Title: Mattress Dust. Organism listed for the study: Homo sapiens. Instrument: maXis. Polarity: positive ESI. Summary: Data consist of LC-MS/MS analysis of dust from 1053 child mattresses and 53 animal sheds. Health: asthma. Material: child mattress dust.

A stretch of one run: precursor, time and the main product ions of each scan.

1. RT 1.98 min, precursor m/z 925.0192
mass/charge    I
-----------------------------
250.9114       3
677.9755       3
789.9890       3
922.0114       100
923.0141       27
925.0225       3

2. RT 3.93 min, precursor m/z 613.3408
mass/charge    I
-----------------------------
303.0510       4
613.3416       100

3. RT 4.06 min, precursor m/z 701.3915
mass/charge    I
-----------------------------
701.3925       100

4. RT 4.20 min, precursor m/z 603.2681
mass/charge    I
-----------------------------
209.0493       5
227.0603       46
228.0622       6
245.0695       41
246.0771       9
263.0805       30
264.0820       3
281.0839       3
415.1637       100
416.1655       34
417.1723       6
433.1779       9

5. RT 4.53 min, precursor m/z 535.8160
mass/charge    I
-----------------------------
133.0863       100
144.0768       56
177.1123       71

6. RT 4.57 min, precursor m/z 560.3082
mass/charge    I
-----------------------------
133.0849       5
166.0898       6
177.1125       6
557.3077       7
557.8001       6
560.3074       100

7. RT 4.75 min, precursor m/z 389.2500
mass/charge    I
-----------------------------
387.1960       11
389.2494       100

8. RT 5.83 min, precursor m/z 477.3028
mass/charge    I
-----------------------------
477.3016       100

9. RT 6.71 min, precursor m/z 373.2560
mass/charge    I
-----------------------------
268.2630       17
373.2569       100

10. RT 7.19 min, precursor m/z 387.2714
mass/charge    I
-----------------------------
136.9201       6
154.9296       4
254.2480       18
282.2814       5
387.2705       100

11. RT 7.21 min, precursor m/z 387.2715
mass/charge    I
-----------------------------
154.9351       4
254.2473       19
255.2532       8
268.2644       9
387.2711       100

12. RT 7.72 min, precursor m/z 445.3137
mass/charge    I
-----------------------------
142.9404       13
363.2425       4
443.2044       37
445.3132       100

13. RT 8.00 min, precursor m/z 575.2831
mass/charge    I
-----------------------------
177.1125       3
455.3301       11
456.3404       5
575.2841       100

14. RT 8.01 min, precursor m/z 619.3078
mass/charge    I
-----------------------------
499.3597       7
500.3609       5
619.3088       100

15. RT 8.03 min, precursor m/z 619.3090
mass/charge    I
-----------------------------
499.3601       9
500.3616       4
596.1022       1
619.3098       100

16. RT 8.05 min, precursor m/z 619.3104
mass/charge    I
-----------------------------
133.0829       1
142.9384       1
499.3613       5
500.3659       4
539.3612       1
540.3627       1
619.3107       100

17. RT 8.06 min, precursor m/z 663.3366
mass/charge    I
-----------------------------
543.3876       5
544.3944       1
561.4050       1
563.4077       1
583.3793       1
661.3898       1
663.3365       100

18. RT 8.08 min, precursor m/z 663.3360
mass/charge    I
-----------------------------
543.3861       5
544.3915       3
561.3889       1
562.3948       1
563.3990       2
583.3846       1
661.3811       1
663.3368       100

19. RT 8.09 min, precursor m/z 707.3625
mass/charge    I
-----------------------------
587.4124       4
605.4305       4
606.4324       2
607.4267       3
707.3611       100

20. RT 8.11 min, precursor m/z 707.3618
mass/charge    I
-----------------------------
587.4084       3
605.4128       2
607.4233       3
608.4294       2
707.3605       100

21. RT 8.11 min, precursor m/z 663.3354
mass/charge    I
-----------------------------
543.3869       5
563.3924       3
663.3347       100

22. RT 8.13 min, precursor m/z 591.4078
mass/charge    I
-----------------------------
591.4059       100
591.4982       3

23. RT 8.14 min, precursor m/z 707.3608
mass/charge    I
-----------------------------
587.4077       5
606.4200       6
707.3599       100

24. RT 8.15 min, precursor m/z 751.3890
mass/charge    I
-----------------------------
631.4351       5
650.4677       9
751.3856       100

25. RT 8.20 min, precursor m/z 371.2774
mass/charge    I
-----------------------------
310.3103       31
311.3154       5
354.3361       5
355.3343       3
371.2771       100

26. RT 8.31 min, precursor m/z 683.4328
mass/charge    I
-----------------------------
683.3057       1
683.4329       100

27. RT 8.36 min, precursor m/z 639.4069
mass/charge    I
-----------------------------
199.0919       1
639.4073       100

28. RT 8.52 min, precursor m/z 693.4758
mass/charge    I
-----------------------------
693.1783       1
693.4747       100

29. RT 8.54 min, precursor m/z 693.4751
mass/charge    I
-----------------------------
693.4745       100

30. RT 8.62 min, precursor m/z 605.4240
mass/charge    I
-----------------------------
605.4221       100

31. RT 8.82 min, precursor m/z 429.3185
mass/charge    I
-----------------------------
142.9385       6
311.2945       72
312.2986       25
324.3222       16
325.3281       6
427.2111       19
429.3185       100

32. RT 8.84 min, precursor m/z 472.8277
mass/charge    I
-----------------------------
133.0848       5
142.9386       18
144.0741       15
177.1129       8
391.2779       8
471.2358       100

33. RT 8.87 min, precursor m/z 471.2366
mass/charge    I
-----------------------------
142.9384       25
471.2350       100

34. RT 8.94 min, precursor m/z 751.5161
mass/charge    I
-----------------------------
751.5162       100

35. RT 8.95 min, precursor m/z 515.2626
mass/charge    I
-----------------------------
142.9384       5
395.3089       4
396.3115       3
435.3082       3
515.2618       100

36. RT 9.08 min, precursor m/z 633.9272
mass/charge    I
-----------------------------
133.0872       72
144.0760       100
166.0910       65
177.1125       78
188.0975       31
221.1377       44
333.1874       62
377.2085       66
421.2305       53
631.4398       46

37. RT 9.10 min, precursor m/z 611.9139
mass/charge    I
-----------------------------
102.0684       17
133.0872       69
144.0786       40
166.0918       42
177.1128       100
221.1394       28
239.1439       17
289.1605       21
333.1910       43
377.2115       17
415.2582       24
421.2457       17
463.2509       22
471.3302       19

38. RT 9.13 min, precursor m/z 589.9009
mass/charge    I
-----------------------------
117.0880       16
124.0795       20
133.0865       84
134.0878       19
144.0769       99
166.0881       42
177.1139       100
178.1129       27
188.1006       37
210.1163       19
221.1403       35
289.1628       28
333.1887       39
334.1880       16
377.2145       48
378.2277       17
419.2289       19
421.2418       25

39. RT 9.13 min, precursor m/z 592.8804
mass/charge    I
-----------------------------
133.0850       9
144.0764       8
177.1117       5
188.1033       3
199.0937       4
289.1579       4
333.1884       5
375.2043       3
377.2136       6
592.8800       100

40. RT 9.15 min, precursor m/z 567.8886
mass/charge    I
-----------------------------
97.1019        17
102.0667       15
131.0710       14
133.0849       93
144.0774       100
166.0903       56
177.1117       83
188.1049       32
199.1245       17
210.1100       21
221.1395       31
333.1857       37
375.1933       14
377.2126       44
413.2877       19
427.3038       30
457.3474       31

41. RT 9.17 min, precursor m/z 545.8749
mass/charge    I
-----------------------------
102.0673       11
133.0856       99
144.0763       100
155.0973       12
166.0876       29
177.1124       89
188.1040       28
221.1395       33
285.2765       11
289.1620       18
333.1908       48
334.1932       15
375.1969       15
377.2143       30
419.2235       19
457.3102       13
463.2494       22
525.2879       14
526.2847       11

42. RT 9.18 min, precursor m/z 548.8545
mass/charge    I
-----------------------------
131.0684       3
133.0888       5
144.0780       5
166.0913       4
177.1143       5
221.1365       3
333.1878       3
334.1832       3
377.2160       2
413.2830       2
414.2817       2
419.2285       4
545.8500       2
546.3486       4
548.8541       100

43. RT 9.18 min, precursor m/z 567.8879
mass/charge    I
-----------------------------
133.0854       100
144.0768       90
177.1133       90
289.1656       55
377.2181       91

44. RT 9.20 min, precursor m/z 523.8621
mass/charge    I
-----------------------------
131.0682       21
133.0860       75
134.0902       17
144.0762       46
155.0966       17
166.0906       55
177.1122       100
188.1012       27
221.1359       31
285.2725       19
289.1633       24
333.1902       46
334.1925       17
375.1960       28
377.2104       71
378.2162       31
413.2852       19
419.2218       25
421.2383       25
443.3035       17
481.2664       18
507.2782       20

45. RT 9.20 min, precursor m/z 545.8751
mass/charge    I
-----------------------------
131.0691       22
133.0871       100
144.0772       53
166.0920       21
177.1121       38
188.1013       28
221.1358       22
287.1447       16
289.1618       36
333.1904       18
377.2127       27
419.2191       15
427.3023       16
504.3308       16

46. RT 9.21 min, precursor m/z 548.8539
mass/charge    I
-----------------------------
133.0891       5
177.1106       6
333.1870       10
504.3171       6
504.8332       7
548.8526       100

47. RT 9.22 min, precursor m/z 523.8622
mass/charge    I
-----------------------------
122.0616       19
133.0869       100
134.0894       17
144.0768       67
166.0884       71
177.1115       98
188.1052       18
232.1241       19
289.1613       34
331.1727       17
333.1886       32
334.2000       25
377.2141       34
413.2864       21
419.2230       16
481.2558       28

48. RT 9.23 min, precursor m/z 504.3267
mass/charge    I
-----------------------------
102.0676       1
133.0859       5
144.0760       7
166.0896       2
177.1120       6
188.1022       1
199.0963       1
221.1358       2
289.1629       5
331.1789       1
333.1872       3
375.1977       1
377.2140       3
419.2239       2
427.3079       2
435.2141       1
443.3061       1
481.2578       2
501.3127       2
501.8184       2
504.3256       100

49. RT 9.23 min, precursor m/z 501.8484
mass/charge    I
-----------------------------
102.0665       20
117.0875       15
133.0862       100
144.0761       80
166.0898       25
177.1124       57
178.1178       14
188.1050       17
221.1381       29
265.1602       18
283.1776       16
289.1609       24
290.1648       14
333.1880       53
334.1945       14
375.1987       19
377.2158       47
419.2224       17
421.2387       16
471.3236       13
479.2428       15
481.2588       21

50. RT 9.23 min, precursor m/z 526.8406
mass/charge    I
-----------------------------
133.0849       13
144.0767       11
166.0898       10
177.1120       12
188.1031       9
221.1386       5
377.2134       7
526.8395       100

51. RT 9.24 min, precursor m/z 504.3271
mass/charge    I
-----------------------------
133.0866       7
144.0763       4
166.0899       5
175.0956       2
177.1124       7
188.1060       2
221.1371       5
289.1671       6
331.1713       4
333.1856       6
334.1922       2
375.1989       3
377.2153       3
378.2236       2
419.2194       4
437.2314       3
481.2642       3
501.3228       2
501.8196       4
504.3273       100

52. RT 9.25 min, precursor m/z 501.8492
mass/charge    I
-----------------------------
133.0855       100
144.0774       41
166.0899       18
177.1133       24
178.1146       10
188.1031       10
197.2259       9
221.1381       10
289.1637       16
333.1878       41
375.1991       11
376.1984       12
377.2178       32
378.2155       12
413.2799       11
421.2422       13
429.2669       12
481.2650       16
499.3560       11

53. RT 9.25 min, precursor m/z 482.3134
mass/charge    I
-----------------------------
117.0905       3
133.0862       5
144.0775       5
166.0895       4
177.1121       6
221.1384       2
243.1191       2
261.1251       2
289.1619       3
290.1670       2
333.1881       6
334.1864       2
377.2119       5
378.2235       2
413.2816       3
463.2450       2
479.3056       2
479.8034       3
482.3129       100

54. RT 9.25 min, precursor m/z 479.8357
mass/charge    I
-----------------------------
133.0863       100
134.0863       16
144.0779       70
166.0889       47
177.1114       46
178.1156       15
188.1016       34
199.0900       19
221.1372       21
289.1608       33
331.1677       18
333.1865       39
375.1964       19
377.2145       56
378.2204       20
399.2661       14
419.2242       38
421.2378       19
427.3028       17
437.2375       17
463.2505       20

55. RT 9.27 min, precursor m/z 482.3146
mass/charge    I
-----------------------------
133.0858       7
144.0772       5
177.1126       6
178.1185       2
188.1024       3
199.0898       2
243.1112       2
289.1636       3
333.1881       7
352.3202       2
375.2028       2
377.2115       4
399.2766       2
419.2242       3
421.2375       2
437.2353       2
443.2932       2
463.2498       3
479.3056       3
479.8063       4
480.3107       2
482.3132       100

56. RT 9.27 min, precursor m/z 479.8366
mass/charge    I
-----------------------------
97.1012        12
102.0658       15
133.0860       100
144.0765       29
155.1022       27
166.0902       24
177.1125       49
178.1171       18
221.1381       33
233.0688       14
289.1646       17
331.1802       12
333.1887       37
334.1930       18
371.2407       12
375.2007       39
377.2151       40
399.2701       18
419.2280       16
421.2375       19
427.3041       20

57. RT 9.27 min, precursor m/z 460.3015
mass/charge    I
-----------------------------
133.0863       7
166.0873       5
177.1124       5
233.0707       4
377.2162       5
437.2336       5
457.2926       5
457.7913       6
458.2925       4
460.2995       100

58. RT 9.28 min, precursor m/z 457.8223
mass/charge    I
-----------------------------
133.0865       100
144.0740       74
166.0888       78
177.1124       54
178.1155       37
221.1404       41
287.1487       33
289.1656       50
333.1894       92
413.2933       47
421.2458       47
437.2330       64

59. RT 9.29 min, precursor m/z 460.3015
mass/charge    I
-----------------------------
133.0854       10
144.0759       4
177.1124       10
188.1030       4
217.1045       4
289.1618       5
333.1871       7
377.2143       6
419.2261       4
435.7879       3
437.2337       5
457.2832       4
457.7957       5
460.3004       100

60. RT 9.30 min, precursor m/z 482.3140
mass/charge    I
-----------------------------
133.0864       9
144.0738       7
166.0897       4
177.1111       10
333.1886       6
377.2144       7
482.3138       100

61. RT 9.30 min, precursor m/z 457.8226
mass/charge    I
-----------------------------
133.0866       44
144.0783       100
166.0912       51
177.1129       43
233.0654       33
289.1619       36
333.1891       51
377.2234       34
419.2312       25
421.2363       50
437.2358       44

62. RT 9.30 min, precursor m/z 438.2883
mass/charge    I
-----------------------------
133.0859       23
436.2682       14
438.2851       100

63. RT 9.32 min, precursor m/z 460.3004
mass/charge    I
-----------------------------
457.3015       6
460.2994       100
